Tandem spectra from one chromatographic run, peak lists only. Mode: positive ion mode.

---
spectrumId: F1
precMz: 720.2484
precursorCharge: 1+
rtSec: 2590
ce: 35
ms2:
  270.1654: 999
  288.2310: 196
  301.0966: 195
  384.3185: 104
  402.2903: 144
  409.2139: 97
  420.2487: 623
  487.1402: 61
  570.2991: 331
  588.2624: 370

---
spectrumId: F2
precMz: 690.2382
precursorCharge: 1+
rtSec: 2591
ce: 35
ms2:
  252.2107: 61
  270.2074: 999
  271.1886: 130
  288.1659: 504
  384.3149: 153
  402.2751: 181
  420.2352: 939
  457.3168: 77
  540.2679: 353
  558.3314: 855

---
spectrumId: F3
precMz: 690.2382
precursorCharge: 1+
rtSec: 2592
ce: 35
ms2:
  270.1920: 974
  271.1508: 243
  288.1596: 492
  384.2607: 161
  402.2530: 169
  420.2376: 999
  421.3164: 188
  540.2484: 294
  558.3048: 827
  559.2967: 243

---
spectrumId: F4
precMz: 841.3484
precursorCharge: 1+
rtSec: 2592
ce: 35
ms2:
  522.1935: 63
  603.3471: 56
  626.3892: 207
  647.2712: 480
  652.2870: 280
  670.1950: 66
  679.3626: 375
  684.2712: 397
  791.2934: 124
  809.3334: 999

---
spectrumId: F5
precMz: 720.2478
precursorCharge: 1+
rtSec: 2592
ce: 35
ms2:
  258.1537: 116
  270.2041: 999
  288.2495: 260
  301.1735: 238
  384.3189: 125
  402.2410: 131
  420.3391: 736
  570.2462: 426
  588.4081: 387
  702.4678: 74

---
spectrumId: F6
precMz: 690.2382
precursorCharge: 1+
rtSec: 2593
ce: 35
ms2:
  252.2163: 60
  270.1259: 734
  271.1845: 144
  288.1635: 476
  384.2478: 118
  402.2252: 112
  420.2419: 999
  457.3191: 58
  540.3468: 224
  558.3283: 917

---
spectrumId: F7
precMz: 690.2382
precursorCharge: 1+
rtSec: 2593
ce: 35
ms2:
  270.1564: 745
  271.1225: 269
  288.1558: 522
  384.2127: 118
  402.2278: 126
  420.2112: 999
  421.2919: 224
  540.2625: 196
  558.2498: 769
  559.2266: 278

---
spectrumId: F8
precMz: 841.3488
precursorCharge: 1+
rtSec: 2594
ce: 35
ms2:
  464.3028: 57
  626.3007: 176
  629.2693: 56
  647.3234: 476
  652.3611: 238
  670.1846: 84
  679.3214: 346
  684.2880: 364
  791.4493: 109
  809.3378: 999

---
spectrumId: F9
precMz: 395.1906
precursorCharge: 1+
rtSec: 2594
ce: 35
ms2:
  128.9966: 60
  146.8637: 110
  230.9886: 176
  248.9706: 184
  333.2194: 79
  341.2117: 37
  351.2125: 51
  358.9319: 152
  376.4418: 251
  377.0535: 999

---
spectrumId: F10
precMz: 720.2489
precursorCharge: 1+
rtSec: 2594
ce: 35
ms2:
  240.1932: 112
  258.1920: 214
  270.1706: 881
  288.1832: 125
  301.2612: 324
  384.3040: 123
  402.2325: 122
  420.2598: 999
  570.3336: 325
  588.2839: 271

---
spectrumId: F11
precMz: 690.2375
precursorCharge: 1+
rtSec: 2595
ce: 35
ms2:
  252.2014: 38
  270.1579: 525
  271.0875: 116
  288.2503: 489
  379.0592: 40
  384.3161: 95
  402.2280: 95
  420.3270: 999
  540.3550: 183
  558.2629: 928

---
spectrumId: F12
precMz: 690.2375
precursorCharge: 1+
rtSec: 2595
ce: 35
ms2:
  270.1512: 534
  271.1934: 207
  288.1425: 490
  384.1926: 95
  402.2193: 96
  420.2526: 999
  421.3126: 176
  540.2122: 193
  558.2617: 854
  559.2578: 310

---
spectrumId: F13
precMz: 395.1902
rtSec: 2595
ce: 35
ms2:
  129.0099: 36
  146.9245: 124
  230.9912: 219
  249.0383: 152
  333.2649: 38
  341.1013: 91
  351.1841: 44
  359.1608: 89
  376.3443: 208
  377.0314: 999

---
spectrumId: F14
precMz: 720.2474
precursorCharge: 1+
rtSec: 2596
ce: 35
ms2:
  240.1577: 131
  258.0843: 160
  270.1389: 824
  288.1750: 207
  301.0778: 395
  384.3243: 104
  402.3389: 185
  420.3229: 999
  570.2615: 298
  588.3528: 338

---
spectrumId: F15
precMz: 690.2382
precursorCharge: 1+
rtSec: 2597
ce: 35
ms2:
  270.2004: 444
  271.0685: 95
  288.1662: 449
  384.2387: 72
  402.2863: 67
  420.2543: 999
  540.3410: 111
  558.2568: 893
  600.3324: 45
  672.0283: 43

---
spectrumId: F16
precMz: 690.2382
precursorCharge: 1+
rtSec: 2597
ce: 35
ms2:
  270.1336: 519
  271.2116: 183
  288.1426: 429
  289.2018: 97
  402.2183: 99
  420.2432: 999
  421.2668: 205
  540.2692: 179
  558.2551: 882
  559.3452: 293

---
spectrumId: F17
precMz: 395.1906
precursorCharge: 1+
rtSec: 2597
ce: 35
ms2:
  126.9920: 47
  146.9436: 121
  230.9904: 216
  248.9410: 190
  333.1438: 42
  341.0208: 72
  351.1566: 49
  359.0811: 101
  376.4277: 237
  377.1599: 999

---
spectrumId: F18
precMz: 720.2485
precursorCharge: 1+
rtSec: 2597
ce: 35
ms2:
  258.2036: 200
  270.1675: 930
  288.2194: 255
  301.1773: 468
  384.2841: 178
  402.2751: 192
  420.3127: 999
  570.2883: 345
  588.3338: 370
  702.4112: 101

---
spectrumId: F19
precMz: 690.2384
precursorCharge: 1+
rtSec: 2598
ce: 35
ms2:
  252.1957: 32
  270.1922: 437
  271.1649: 108
  288.2603: 528
  379.1407: 38
  384.2814: 53
  402.2542: 76
  420.2848: 948
  540.3793: 119
  558.2534: 999

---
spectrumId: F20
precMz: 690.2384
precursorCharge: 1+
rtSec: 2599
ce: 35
ms2:
  270.1634: 368
  271.1196: 165
  288.1519: 419
  289.2289: 65
  384.3066: 67
  420.2393: 999
  421.3779: 170
  540.2742: 129
  558.2560: 838
  559.3722: 254

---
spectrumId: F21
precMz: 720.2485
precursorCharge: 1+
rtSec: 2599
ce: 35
ms2:
  258.0705: 125
  270.1719: 999
  288.2860: 263
  301.1418: 322
  384.3105: 161
  402.3193: 141
  420.2245: 894
  570.3109: 351
  588.3682: 380
  702.2762: 74

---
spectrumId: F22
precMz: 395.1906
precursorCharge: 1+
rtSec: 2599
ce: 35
ms2:
  127.0124: 33
  129.0394: 49
  146.9794: 79
  231.1464: 167
  248.9333: 150
  341.1450: 62
  351.1945: 52
  359.1627: 76
  376.1739: 74
  376.9770: 999

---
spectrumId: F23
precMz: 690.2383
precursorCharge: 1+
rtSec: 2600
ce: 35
ms2:
  270.1604: 376
  271.1375: 99
  288.1342: 479
  384.2739: 59
  402.1767: 65
  420.2398: 999
  457.3295: 26
  540.3649: 144
  558.2491: 999
  600.4016: 43

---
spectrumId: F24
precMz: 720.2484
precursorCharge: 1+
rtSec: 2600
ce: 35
ms2:
  270.2382: 999
  288.2185: 219
  301.1475: 265
  384.3062: 117
  402.2909: 128
  409.1571: 84
  420.3161: 686
  570.2678: 323
  588.2769: 361
  702.3569: 77

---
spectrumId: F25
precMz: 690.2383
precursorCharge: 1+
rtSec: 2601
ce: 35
ms2:
  270.1426: 477
  271.1200: 199
  288.1658: 500
  384.2392: 92
  402.1939: 83
  420.2380: 999
  421.2999: 204
  540.3172: 136
  558.2616: 969
  559.2905: 305

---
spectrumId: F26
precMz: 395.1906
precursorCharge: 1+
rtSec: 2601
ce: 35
ms2:
  127.0697: 39
  129.0756: 44
  146.9518: 75
  230.9446: 183
  248.9540: 142
  341.0716: 78
  351.1989: 73
  358.4431: 35
  359.1277: 65
  376.9246: 999

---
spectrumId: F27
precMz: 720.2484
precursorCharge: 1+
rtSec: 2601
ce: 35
ms2:
  270.2010: 999
  271.1451: 110
  288.1728: 219
  301.0906: 182
  384.2277: 145
  402.2514: 155
  420.2801: 667
  421.3759: 97
  570.2935: 303
  588.2905: 303

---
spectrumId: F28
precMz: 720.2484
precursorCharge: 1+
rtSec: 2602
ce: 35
ms2:
  270.1527: 999
  288.2559: 210
  301.1896: 200
  384.3778: 158
  402.2938: 169
  409.2996: 65
  420.2413: 668
  570.3873: 395
  588.3964: 396
  702.3663: 73

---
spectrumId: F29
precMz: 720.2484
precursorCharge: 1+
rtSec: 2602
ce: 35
ms2:
  270.1523: 999
  271.1486: 108
  288.1358: 214
  301.1244: 178
  384.2174: 150
  402.2197: 158
  420.2252: 655
  421.2723: 98
  570.2938: 296
  588.3030: 339

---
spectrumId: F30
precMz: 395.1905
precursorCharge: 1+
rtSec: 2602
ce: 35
ms2:
  127.0399: 54
  129.0929: 49
  146.9524: 104
  231.1095: 166
  248.9204: 188
  341.1867: 79
  351.0718: 116
  359.0804: 96
  376.3806: 232
  377.0716: 999

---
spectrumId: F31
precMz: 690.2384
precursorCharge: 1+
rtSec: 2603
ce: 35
ms2:
  270.1595: 482
  271.1906: 174
  288.1730: 497
  384.1986: 99
  402.2114: 111
  420.2728: 867
  421.3740: 162
  540.3161: 129
  558.2755: 999
  559.3515: 371

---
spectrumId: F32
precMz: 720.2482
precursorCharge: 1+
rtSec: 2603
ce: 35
ms2:
  252.1105: 73
  270.1575: 999
  288.1889: 223
  301.1679: 201
  384.3191: 170
  402.2122: 168
  409.0850: 97
  420.2362: 627
  570.2766: 363
  588.4034: 331

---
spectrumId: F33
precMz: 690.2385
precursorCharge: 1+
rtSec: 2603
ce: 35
ms2:
  252.1207: 29
  270.1556: 399
  271.1970: 117
  288.2358: 527
  384.3257: 46
  402.2706: 80
  420.2545: 776
  540.3467: 139
  558.2614: 999
  600.3104: 46

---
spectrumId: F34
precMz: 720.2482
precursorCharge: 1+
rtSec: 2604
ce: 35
ms2:
  270.1871: 999
  271.1808: 130
  288.1589: 240
  301.1020: 208
  384.2314: 149
  402.2350: 165
  420.2746: 653
  570.2924: 310
  571.3199: 112
  588.2678: 301

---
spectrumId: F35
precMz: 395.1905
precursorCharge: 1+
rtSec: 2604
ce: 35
ms2:
  126.9861: 44
  129.0197: 46
  146.8970: 82
  231.0345: 195
  248.9927: 150
  333.2642: 27
  340.9692: 89
  351.1076: 117
  358.8933: 93
  376.9422: 999

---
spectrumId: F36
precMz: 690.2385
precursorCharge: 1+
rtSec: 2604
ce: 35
ms2:
  270.1405: 437
  271.2262: 162
  288.1578: 546
  289.1436: 120
  402.2001: 114
  420.2619: 954
  421.3592: 133
  540.2701: 168
  558.2673: 999
  559.2446: 386

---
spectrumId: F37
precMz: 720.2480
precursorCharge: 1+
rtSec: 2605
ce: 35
ms2:
  270.1844: 999
  288.1190: 253
  301.1027: 228
  384.2869: 202
  402.2014: 250
  409.2321: 84
  420.3096: 679
  487.2264: 104
  570.2651: 402
  588.3710: 426

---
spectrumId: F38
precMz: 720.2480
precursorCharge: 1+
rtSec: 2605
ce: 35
ms2:
  270.1708: 999
  271.1565: 151
  288.1571: 211
  301.1230: 190
  384.2860: 165
  402.2527: 158
  420.2637: 586
  421.3967: 125
  570.3176: 282
  588.3056: 342

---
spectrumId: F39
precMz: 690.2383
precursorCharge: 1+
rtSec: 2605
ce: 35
ms2:
  270.1429: 390
  271.1191: 84
  288.2435: 546
  379.2275: 28
  384.2672: 47
  402.2563: 78
  420.2269: 678
  540.2468: 123
  558.2494: 999
  672.4529: 28

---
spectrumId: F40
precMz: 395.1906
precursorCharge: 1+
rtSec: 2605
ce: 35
ms2:
  127.0034: 43
  129.0307: 60
  146.9140: 111
  231.0985: 168
  248.9065: 215
  341.2271: 68
  351.0664: 125
  359.1582: 109
  376.2272: 155
  377.0005: 999

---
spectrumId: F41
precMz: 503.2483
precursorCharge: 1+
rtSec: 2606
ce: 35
ms2:
  370.9540: 117
  398.4581: 129
  412.8230: 200
  417.1033: 225
  422.4975: 122
  441.3218: 801
  443.2348: 117
  457.9270: 129
  467.2511: 200
  485.2794: 999

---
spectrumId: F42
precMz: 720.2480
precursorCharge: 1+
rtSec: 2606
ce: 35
ms2:
  252.1342: 71
  270.2253: 999
  288.2307: 225
  301.0934: 191
  384.3028: 143
  402.2175: 148
  420.2885: 588
  570.2959: 322
  588.3633: 387
  702.3538: 82

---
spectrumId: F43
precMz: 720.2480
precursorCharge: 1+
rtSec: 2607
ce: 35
ms2:
  270.1800: 999
  271.2509: 122
  288.2001: 200
  301.1498: 180
  384.2557: 127
  402.2447: 154
  420.2674: 595
  421.2832: 98
  570.3295: 311
  588.3000: 325

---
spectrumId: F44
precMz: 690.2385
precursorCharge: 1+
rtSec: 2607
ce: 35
ms2:
  270.1287: 385
  271.1253: 74
  288.2635: 504
  384.2530: 52
  402.1821: 45
  403.2021: 23
  420.2690: 634
  540.3459: 131
  558.2372: 999
  600.3152: 48

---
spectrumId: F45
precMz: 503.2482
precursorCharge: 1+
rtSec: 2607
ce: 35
ms2:
  341.3230: 180
  349.1945: 153
  371.1973: 200
  441.3430: 868
  444.4709: 331
  458.5392: 131
  459.3500: 246
  467.2197: 145
  470.6866: 177
  485.2160: 999

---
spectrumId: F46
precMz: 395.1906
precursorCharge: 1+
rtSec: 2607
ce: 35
ms2:
  127.0026: 47
  128.9713: 54
  146.9925: 106
  230.9771: 250
  249.0996: 169
  341.1593: 67
  351.1596: 175
  359.1590: 97
  376.2567: 120
  377.0296: 999

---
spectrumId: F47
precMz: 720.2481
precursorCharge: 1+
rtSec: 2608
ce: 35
ms2:
  270.1589: 999
  288.2908: 221
  301.1895: 201
  384.2305: 150
  402.1568: 155
  409.1533: 87
  420.2538: 584
  487.1981: 80
  570.3619: 370
  588.3383: 373

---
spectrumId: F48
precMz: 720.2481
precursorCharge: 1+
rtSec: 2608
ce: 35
ms2:
  270.1349: 999
  271.1106: 146
  288.1266: 200
  301.1167: 176
  384.2532: 121
  402.1973: 154
  420.2404: 556
  421.3744: 111
  570.3223: 273
  588.2944: 321

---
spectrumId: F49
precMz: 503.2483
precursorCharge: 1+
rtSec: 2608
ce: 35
ms2:
  334.9243: 185
  340.4108: 218
  371.1898: 204
  397.6587: 274
  441.3307: 456
  458.3024: 437
  459.1325: 195
  474.5714: 147
  485.3641: 999
  493.5280: 154

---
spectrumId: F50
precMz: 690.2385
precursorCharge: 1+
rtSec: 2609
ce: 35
ms2:
  270.1291: 450
  271.1892: 80
  288.2003: 491
  379.1088: 31
  384.2457: 82
  402.2986: 96
  420.3104: 709
  540.3057: 143
  558.2748: 999
  600.3593: 39

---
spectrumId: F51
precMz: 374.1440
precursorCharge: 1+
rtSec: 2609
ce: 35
ms2:
  126.9026: 258
  194.8803: 94
  199.0864: 92
  216.9239: 161
  230.9168: 183
  248.2119: 104
  249.0891: 84
  303.0704: 122
  321.0296: 390
  338.9977: 999

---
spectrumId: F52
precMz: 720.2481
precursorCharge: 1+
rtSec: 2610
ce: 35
ms2:
  270.1490: 999
  288.1330: 245
  301.1035: 227
  384.3075: 135
  402.2759: 194
  409.0995: 100
  420.2546: 573
  570.2888: 398
  588.3245: 360
  702.3531: 66

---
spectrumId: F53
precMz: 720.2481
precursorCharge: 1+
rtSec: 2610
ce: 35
ms2:
  270.1404: 999
  271.2375: 251
  288.1548: 206
  301.1269: 146
  420.2435: 550
  421.3524: 153
  570.2527: 275
  571.3403: 175
  588.2484: 317
  589.3448: 148

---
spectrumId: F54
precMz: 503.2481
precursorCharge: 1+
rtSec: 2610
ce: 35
ms2:
  317.2468: 265
  323.3322: 182
  341.1902: 154
  401.3943: 223
  441.4233: 328
  444.5332: 132
  458.4916: 999
  464.7407: 132
  479.2040: 131
  485.2935: 640

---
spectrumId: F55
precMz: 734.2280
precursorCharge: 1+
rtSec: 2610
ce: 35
ms2:
  271.1222: 24
  420.3150: 56
  519.3110: 21
  602.3585: 20
  651.2050: 537
  690.2956: 999
  716.3048: 46

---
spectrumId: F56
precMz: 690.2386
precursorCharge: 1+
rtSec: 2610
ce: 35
ms2:
  270.1622: 465
  271.1486: 80
  288.1624: 468
  379.1610: 36
  384.2354: 83
  402.2909: 72
  420.2462: 691
  540.2908: 208
  558.2347: 999
  600.3732: 49

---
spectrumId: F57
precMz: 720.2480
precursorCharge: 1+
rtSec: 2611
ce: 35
ms2:
  270.1081: 999
  288.1569: 209
  301.0964: 199
  384.2457: 134
  402.2808: 140
  420.3074: 603
  487.2346: 63
  570.3730: 397
  588.3195: 333
  702.2335: 68

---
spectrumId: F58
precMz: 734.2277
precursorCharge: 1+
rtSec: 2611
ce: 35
ms2:
  271.0999: 23
  420.2061: 47
  519.2523: 28
  558.2409: 20
  651.1841: 546
  690.2824: 999
  716.2731: 52

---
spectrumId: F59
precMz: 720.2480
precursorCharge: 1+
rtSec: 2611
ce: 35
ms2:
  270.1645: 999
  271.1435: 123
  288.1656: 222
  301.1879: 179
  384.2268: 124
  402.2087: 135
  420.2545: 609
  570.3128: 300
  571.3015: 100
  588.2778: 326

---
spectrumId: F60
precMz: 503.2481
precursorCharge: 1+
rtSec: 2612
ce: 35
ms2:
  311.0852: 117
  313.2871: 98
  323.2385: 121
  449.2142: 166
  458.2598: 291
  459.1060: 259
  467.2252: 121
  474.7837: 109
  484.5283: 250
  485.3881: 999

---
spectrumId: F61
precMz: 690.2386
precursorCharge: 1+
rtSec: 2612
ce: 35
ms2:
  270.1577: 669
  271.1339: 85
  288.2197: 552
  384.2715: 91
  402.2746: 147
  420.2469: 824
  457.2435: 50
  540.3409: 190
  558.2869: 999
  600.3720: 48

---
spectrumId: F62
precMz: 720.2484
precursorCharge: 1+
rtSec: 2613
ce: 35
ms2:
  270.1352: 999
  288.2365: 232
  301.2143: 191
  384.2626: 173
  402.1671: 151
  420.2145: 576
  487.2154: 68
  570.2994: 355
  588.2878: 340
  702.3119: 59

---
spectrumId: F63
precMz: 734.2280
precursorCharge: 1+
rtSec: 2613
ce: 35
ms2:
  271.1285: 30
  420.3201: 63
  651.1658: 519
  690.3323: 999
  716.3647: 47

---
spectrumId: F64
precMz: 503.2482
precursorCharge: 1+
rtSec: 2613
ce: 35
ms2:
  270.0497: 260
  323.1110: 406
  341.2842: 453
  421.8078: 369
  441.4023: 379
  449.3305: 368
  457.9647: 520
  459.3166: 999
  471.2844: 346
  485.2509: 942

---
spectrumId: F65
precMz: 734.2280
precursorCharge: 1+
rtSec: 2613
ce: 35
ms2:
  420.2609: 48
  519.2700: 20
  651.2060: 553
  652.2027: 113
  690.2806: 999
  691.3152: 281
  716.2584: 47

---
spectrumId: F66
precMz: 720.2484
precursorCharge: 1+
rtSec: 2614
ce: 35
ms2:
  270.1774: 999
  288.1339: 220
  301.0870: 189
  384.2510: 142
  402.2115: 160
  420.2763: 588
  421.2714: 103
  570.2739: 298
  588.3003: 341
  589.3991: 99

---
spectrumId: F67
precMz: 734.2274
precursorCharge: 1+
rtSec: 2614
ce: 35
ms2:
  271.0763: 23
  420.2886: 53
  519.1468: 24
  651.2642: 527
  690.3195: 999
  716.3063: 54

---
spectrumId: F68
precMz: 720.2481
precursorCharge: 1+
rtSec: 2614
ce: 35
ms2:
  270.1545: 999
  288.1466: 170
  301.0866: 203
  384.2442: 177
  402.1862: 146
  420.2436: 543
  487.2202: 78
  570.2867: 361
  588.2772: 343
  702.4128: 68

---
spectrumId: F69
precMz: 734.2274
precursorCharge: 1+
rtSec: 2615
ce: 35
ms2:
  420.2397: 48
  651.1958: 530
  652.2042: 84
  690.2863: 999
  691.2972: 218
  716.2465: 54

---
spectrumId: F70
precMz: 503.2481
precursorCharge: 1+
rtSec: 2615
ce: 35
ms2:
  311.1258: 481
  323.2062: 527
  341.2906: 262
  371.3185: 465
  397.2329: 233
  398.4228: 252
  441.2544: 385
  458.2715: 592
  459.3474: 546
  485.3552: 999

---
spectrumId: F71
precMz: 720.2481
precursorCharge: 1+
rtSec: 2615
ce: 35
ms2:
  270.1568: 999
  271.1346: 115
  288.1739: 228
  301.0547: 170
  384.2440: 141
  402.2449: 164
  420.2806: 528
  421.2939: 103
  570.3355: 319
  588.3235: 339

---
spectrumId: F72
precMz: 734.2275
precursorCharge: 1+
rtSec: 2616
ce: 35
ms2:
  271.2188: 21
  420.3478: 55
  519.1133: 30
  558.2205: 26
  651.2050: 517
  690.3280: 999
  716.3388: 51

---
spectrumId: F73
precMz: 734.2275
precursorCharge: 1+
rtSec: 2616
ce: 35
ms2:
  271.2402: 21
  420.2402: 51
  651.2307: 556
  652.2214: 115
  690.3023: 999
  691.3175: 293
  716.2634: 53

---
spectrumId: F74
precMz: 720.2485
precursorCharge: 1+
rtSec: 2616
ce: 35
ms2:
  252.0951: 74
  270.1234: 999
  288.1092: 226
  301.1669: 205
  384.2553: 169
  402.2499: 194
  420.2618: 505
  487.1627: 68
  570.4087: 354
  588.3707: 361

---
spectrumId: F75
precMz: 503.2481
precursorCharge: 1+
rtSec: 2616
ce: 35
ms2:
  291.1219: 135
  311.1837: 304
  323.2511: 999
  341.1476: 322
  413.4469: 113
  427.6883: 98
  444.4023: 118
  458.3948: 340
  459.2407: 254
  485.2653: 627

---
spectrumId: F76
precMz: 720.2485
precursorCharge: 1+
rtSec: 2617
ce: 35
ms2:
  270.1582: 999
  271.0936: 123
  288.1936: 223
  301.0901: 188
  384.2484: 130
  402.2185: 180
  420.2648: 628
  421.3065: 104
  570.3129: 311
  588.2614: 328

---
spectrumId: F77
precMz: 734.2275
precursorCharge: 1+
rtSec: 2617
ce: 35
ms2:
  271.1025: 22
  420.1700: 57
  558.3469: 24
  651.2004: 492
  690.3337: 999
  716.2291: 57

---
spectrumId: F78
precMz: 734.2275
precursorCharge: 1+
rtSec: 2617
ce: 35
ms2:
  420.2355: 58
  519.1494: 26
  558.2181: 22
  651.2344: 551
  652.1756: 149
  690.2855: 999
  691.2779: 363
  716.2335: 54
  717.3151: 24

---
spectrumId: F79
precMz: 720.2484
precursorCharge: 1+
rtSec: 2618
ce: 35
ms2:
  252.2260: 67
  270.1302: 999
  288.2315: 229
  301.1786: 171
  384.3134: 179
  402.2433: 197
  409.2215: 63
  420.2109: 575
  570.3637: 366
  588.3043: 388

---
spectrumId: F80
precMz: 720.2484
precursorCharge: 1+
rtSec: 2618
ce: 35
ms2:
  270.1378: 999
  271.2057: 129
  288.1713: 215
  301.1074: 192
  384.2878: 156
  402.2321: 154
  420.2332: 617
  421.2931: 119
  570.3104: 264
  588.3297: 362

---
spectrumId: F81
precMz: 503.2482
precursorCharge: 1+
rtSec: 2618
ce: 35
ms2:
  265.0926: 170
  323.2197: 739
  340.1954: 194
  341.2120: 472
  382.7079: 175
  413.3216: 158
  429.3298: 158
  458.5470: 191
  459.2675: 311
  485.1485: 999

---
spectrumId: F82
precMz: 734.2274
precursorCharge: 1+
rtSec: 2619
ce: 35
ms2:
  420.2659: 47
  519.2720: 20
  651.1921: 490
  690.2767: 999
  716.2578: 45

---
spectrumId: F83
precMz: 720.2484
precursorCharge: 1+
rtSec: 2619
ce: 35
ms2:
  270.1516: 999
  288.2540: 206
  301.0770: 196
  384.3112: 176
  402.1951: 146
  409.2358: 60
  420.2816: 545
  487.2367: 68
  570.3038: 388
  588.3791: 349

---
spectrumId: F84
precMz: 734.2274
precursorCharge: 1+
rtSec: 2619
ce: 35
ms2:
  420.2585: 57
  651.2081: 540
  652.2985: 156
  690.3255: 999
  691.2872: 358
  716.3023: 51

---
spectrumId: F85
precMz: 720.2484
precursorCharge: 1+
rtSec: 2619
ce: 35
ms2:
  270.1379: 999
  271.1478: 116
  288.1772: 201
  301.0970: 196
  384.2622: 179
  402.2259: 165
  420.2510: 573
  421.3607: 108
  570.3000: 293
  588.3002: 315

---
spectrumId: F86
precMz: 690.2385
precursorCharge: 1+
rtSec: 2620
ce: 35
ms2:
  270.1448: 307
  271.1835: 119
  288.2455: 397
  384.1808: 67
  402.2462: 55
  420.2634: 999
  475.1915: 38
  540.3736: 97
  558.3300: 755
  600.3440: 27

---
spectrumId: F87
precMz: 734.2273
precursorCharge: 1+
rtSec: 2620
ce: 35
ms2:
  420.2178: 53
  519.2145: 27
  651.2188: 517
  690.2814: 999
  716.2120: 55

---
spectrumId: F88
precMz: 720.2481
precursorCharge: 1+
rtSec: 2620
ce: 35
ms2:
  270.1517: 999
  288.1348: 253
  301.1777: 186
  384.2510: 169
  402.2615: 181
  409.2521: 74
  420.3599: 549
  487.2402: 70
  570.3215: 390
  588.3669: 317

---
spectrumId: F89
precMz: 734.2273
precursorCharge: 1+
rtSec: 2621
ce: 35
ms2:
  420.2303: 51
  519.1918: 22
  651.1794: 558
  652.2164: 93
  690.3357: 999
  691.3249: 233
  716.2684: 52

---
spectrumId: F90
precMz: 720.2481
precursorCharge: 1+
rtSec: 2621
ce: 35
ms2:
  270.1365: 999
  271.1588: 110
  288.1653: 223
  301.0902: 168
  384.2395: 157
  402.2274: 174
  420.2304: 560
  570.2831: 311
  571.3593: 109
  588.3265: 292

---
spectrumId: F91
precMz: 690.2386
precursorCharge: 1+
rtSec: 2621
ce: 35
ms2:
  252.0503: 22
  270.0820: 198
  271.0771: 117
  288.2011: 367
  384.3375: 46
  402.1575: 37
  420.2356: 999
  475.2136: 24
  540.1999: 56
  558.2978: 653

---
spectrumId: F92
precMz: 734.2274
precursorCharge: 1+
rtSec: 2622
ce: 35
ms2:
  271.0901: 24
  420.2827: 62
  519.2092: 24
  558.3938: 22
  565.2108: 22
  651.1909: 573
  690.2889: 999
  716.3286: 68

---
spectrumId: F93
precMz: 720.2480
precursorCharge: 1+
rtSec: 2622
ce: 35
ms2:
  252.1928: 60
  270.1582: 999
  288.2542: 239
  301.1942: 232
  384.3036: 168
  402.2489: 211
  420.2425: 604
  487.2032: 67
  570.2629: 315
  588.3078: 368

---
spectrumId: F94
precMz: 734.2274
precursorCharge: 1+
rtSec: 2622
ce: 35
ms2:
  420.2891: 45
  519.3102: 21
  651.2367: 541
  652.3015: 50
  690.2894: 999
  691.2994: 135
  716.2471: 51

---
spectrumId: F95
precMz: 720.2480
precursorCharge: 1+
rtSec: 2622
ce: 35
ms2:
  270.1118: 999
  271.2005: 169
  288.1739: 256
  301.1551: 179
  384.2852: 159
  402.2412: 163
  420.2599: 584
  570.3278: 282
  588.2794: 307
  589.2906: 142

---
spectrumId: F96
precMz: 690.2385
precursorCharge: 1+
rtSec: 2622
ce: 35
ms2:
  270.2000: 207
  271.1913: 109
  288.1759: 382
  384.3135: 46
  402.2644: 45
  420.2753: 999
  457.2177: 27
  540.3240: 63
  558.3074: 752
  600.2915: 24

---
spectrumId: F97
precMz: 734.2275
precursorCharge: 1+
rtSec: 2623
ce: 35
ms2:
  270.9973: 30
  420.2230: 58
  519.2263: 23
  651.2225: 544
  690.3134: 999
  716.2720: 40

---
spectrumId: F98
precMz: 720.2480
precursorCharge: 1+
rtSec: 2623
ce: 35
ms2:
  252.1930: 82
  270.1272: 999
  288.1122: 239
  301.1230: 235
  384.2114: 151
  402.2745: 149
  409.2354: 74
  420.2502: 625
  570.3087: 402
  588.3613: 373

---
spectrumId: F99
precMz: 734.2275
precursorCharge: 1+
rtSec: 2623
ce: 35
ms2:
  420.2420: 57
  558.2966: 20
  602.1926: 21
  651.2309: 573
  652.2571: 103
  690.2808: 999
  691.3632: 266
  716.2342: 64

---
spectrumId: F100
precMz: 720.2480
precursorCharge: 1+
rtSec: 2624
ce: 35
ms2:
  270.1525: 999
  271.1489: 193
  288.1988: 220
  301.1053: 210
  384.2460: 182
  402.1498: 196
  420.2800: 623
  570.3189: 314
  588.2976: 310
  589.3192: 152

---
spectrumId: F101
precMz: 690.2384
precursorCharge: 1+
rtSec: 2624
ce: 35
ms2:
  270.2209: 190
  271.1281: 89
  288.2534: 370
  384.3472: 20
  402.2624: 34
  420.2919: 999
  475.0872: 25
  540.3749: 59
  558.2995: 709

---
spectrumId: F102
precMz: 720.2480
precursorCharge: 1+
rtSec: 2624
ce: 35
ms2:
  252.2216: 78
  270.2212: 999
  288.2090: 221
  301.1841: 193
  384.2585: 129
  402.2924: 134
  409.2600: 56
  420.3014: 557
  570.2568: 297
  588.3010: 356

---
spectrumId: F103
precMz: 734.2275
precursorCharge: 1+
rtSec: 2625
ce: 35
ms2:
  271.1807: 24
  420.2280: 49
  519.2947: 23
  558.3075: 24
  651.2476: 540
  690.2944: 999
  716.1874: 53

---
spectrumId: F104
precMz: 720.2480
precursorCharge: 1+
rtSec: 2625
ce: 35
ms2:
  270.1595: 999
  271.1510: 130
  288.1843: 234
  301.0963: 203
  384.2534: 163
  402.2036: 150
  420.2402: 570
  421.2785: 103
  570.2870: 295
  588.2948: 334

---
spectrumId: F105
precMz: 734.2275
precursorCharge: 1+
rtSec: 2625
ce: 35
ms2:
  420.2462: 51
  434.3976: 22
  519.1891: 25
  651.2271: 558
  652.2229: 118
  690.3150: 999
  691.3880: 273
  716.2386: 52
  717.2717: 20

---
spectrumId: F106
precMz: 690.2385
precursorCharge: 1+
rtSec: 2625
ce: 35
ms2:
  270.1686: 159
  271.0679: 104
  288.2411: 399
  384.2730: 22
  402.3050: 35
  420.2429: 999
  457.1577: 28
  475.2008: 32
  540.3397: 57
  558.2366: 682

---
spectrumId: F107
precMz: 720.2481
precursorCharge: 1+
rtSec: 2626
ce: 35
ms2:
  252.2191: 70
  270.1467: 999
  288.2734: 238
  301.1883: 220
  384.3000: 186
  402.3289: 210
  409.2247: 73
  420.2643: 552
  570.3787: 319
  588.3031: 328

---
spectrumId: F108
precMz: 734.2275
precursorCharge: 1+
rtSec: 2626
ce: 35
ms2:
  271.0957: 23
  420.2510: 52
  519.1222: 21
  651.1997: 561
  690.2693: 999
  716.2786: 47

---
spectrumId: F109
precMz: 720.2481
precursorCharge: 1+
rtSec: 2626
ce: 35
ms2:
  270.1770: 999
  271.1501: 106
  288.1702: 222
  301.1288: 212
  384.2308: 147
  402.2443: 176
  420.2598: 615
  421.3148: 107
  570.2956: 292
  588.2734: 345

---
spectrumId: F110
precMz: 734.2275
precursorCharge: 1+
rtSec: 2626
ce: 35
ms2:
  420.2394: 52
  519.2491: 24
  651.2038: 537
  652.1788: 105
  690.3518: 999
  691.2845: 246
  716.2409: 53

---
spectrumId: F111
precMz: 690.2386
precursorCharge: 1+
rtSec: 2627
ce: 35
ms2:
  270.1742: 131
  271.1111: 106
  288.2429: 334
  420.2907: 999
  475.1614: 26
  540.3206: 50
  558.2549: 592

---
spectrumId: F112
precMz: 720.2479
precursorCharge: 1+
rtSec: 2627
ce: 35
ms2:
  270.1237: 999
  288.1677: 199
  301.1632: 218
  384.2562: 142
  402.2783: 166
  409.2223: 73
  420.2753: 532
  487.1934: 70
  570.4446: 300
  588.3612: 270

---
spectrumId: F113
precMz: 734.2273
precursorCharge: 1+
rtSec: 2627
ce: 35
ms2:
  271.1854: 23
  420.2600: 55
  651.1760: 557
  690.2971: 999
  716.2384: 63

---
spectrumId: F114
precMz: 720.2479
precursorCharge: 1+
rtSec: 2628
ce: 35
ms2:
  270.1475: 999
  271.2389: 126
  288.1580: 246
  301.1314: 174
  384.2601: 158
  402.2309: 200
  420.2147: 633
  570.2715: 303
  571.2768: 105
  588.3176: 331

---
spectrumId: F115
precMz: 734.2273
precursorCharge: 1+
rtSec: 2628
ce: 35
ms2:
  420.2624: 54
  434.3085: 22
  519.1942: 21
  651.2247: 548
  652.2192: 94
  690.3356: 999
  691.2595: 243
  716.2768: 64

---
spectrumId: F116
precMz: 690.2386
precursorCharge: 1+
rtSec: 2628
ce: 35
ms2:
  270.1064: 151
  271.1739: 98
  288.1176: 343
  384.2789: 32
  402.2937: 47
  420.2324: 999
  457.0937: 28
  540.2380: 64
  558.2629: 658

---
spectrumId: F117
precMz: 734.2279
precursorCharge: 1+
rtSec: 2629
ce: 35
ms2:
  420.2394: 54
  519.1787: 26
  558.3079: 20
  651.1558: 528
  690.2812: 999
  716.2092: 61

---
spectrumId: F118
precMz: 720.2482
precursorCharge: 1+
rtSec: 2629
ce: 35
ms2:
  252.2190: 96
  270.2016: 999
  288.2384: 190
  301.1562: 192
  384.2844: 175
  402.2974: 203
  420.3084: 548
  487.1844: 81
  570.3283: 397
  588.3077: 404

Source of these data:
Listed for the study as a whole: Petroselinum crispum, blank sample
Acquired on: LTQ-FT (Thermo Fisher Scientific)
Run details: tissue: shoot; treatment: cultivation shelf grown; organism: Petroselinum crispum; cultivar: Paramount
Study: LC-MS analysis of parsley
Repository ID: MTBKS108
